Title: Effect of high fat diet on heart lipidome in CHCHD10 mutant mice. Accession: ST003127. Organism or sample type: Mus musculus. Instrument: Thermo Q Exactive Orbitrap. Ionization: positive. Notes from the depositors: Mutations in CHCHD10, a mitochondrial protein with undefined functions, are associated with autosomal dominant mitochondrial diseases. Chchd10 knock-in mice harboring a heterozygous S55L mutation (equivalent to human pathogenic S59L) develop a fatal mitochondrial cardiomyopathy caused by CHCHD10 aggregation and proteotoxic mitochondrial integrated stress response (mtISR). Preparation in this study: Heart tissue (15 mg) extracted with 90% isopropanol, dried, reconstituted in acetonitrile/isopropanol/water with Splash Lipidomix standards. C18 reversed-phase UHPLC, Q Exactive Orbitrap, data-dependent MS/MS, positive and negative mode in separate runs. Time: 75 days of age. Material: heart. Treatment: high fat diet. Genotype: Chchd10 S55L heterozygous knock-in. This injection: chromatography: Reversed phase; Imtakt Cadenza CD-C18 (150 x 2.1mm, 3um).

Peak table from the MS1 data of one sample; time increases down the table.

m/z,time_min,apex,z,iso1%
756.5512,17.70,5.3e5,-,-
338.3414,17.70,3.2e5,-,-
385.2730,17.72,2.6e6,1,30
804.5521,17.72,1.8e6,1,43
805.6437,17.72,1.5e6,1,59
780.4911,17.72,1.2e6,-,-
843.6561,17.74,1.1e6,-,-
718.5728,17.76,5.8e6,1,41
920.5991,17.76,5.3e6,1,66
812.4999,17.76,2.7e6,1,41
633.5229,17.76,2.7e6,1,47
875.6600,17.76,1.8e6,1,60
532.4107,17.76,8.8e5,-,-
780.6325,17.78,8.4e5,-,-
390.2759,17.78,5.6e5,-,-
954.6065,17.80,2.2e6,-,-
772.5240,17.80,1.4e6,-,-
764.5548,17.83,1.3e6,-,-
832.5856,17.85,3.2e6,1,50
754.5383,17.85,1.4e6,-,-
780.5737,17.87,1.7e6,-,-
591.5333,17.89,2.7e6,-,-
592.5373,17.89,1.7e6,-,-
626.5198,17.89,1.4e6,-,-
873.5558,17.91,4.0e6,1,40
391.2834,17.91,7.0e5,-,-
800.5551,17.93,2.9e6,-,-
625.5197,17.95,3.2e6,-,-
917.6012,17.95,2.2e6,-,-
753.5542,17.95,2.0e6,-,-
911.5629,17.95,1.5e6,-,-
872.5530,17.97,5.3e6,-,-
788.5144,17.97,3.2e6,1,67
814.6129,17.97,2.1e6,-,-
801.5625,17.99,1.7e6,-,-
818.5729,18.01,1.0e6,-,-
602.5233,18.01,5.8e5,-,-
570.5466,18.03,4.1e6,1,41
780.5895,18.03,3.4e6,1,47
651.5328,18.03,2.3e6,-,-
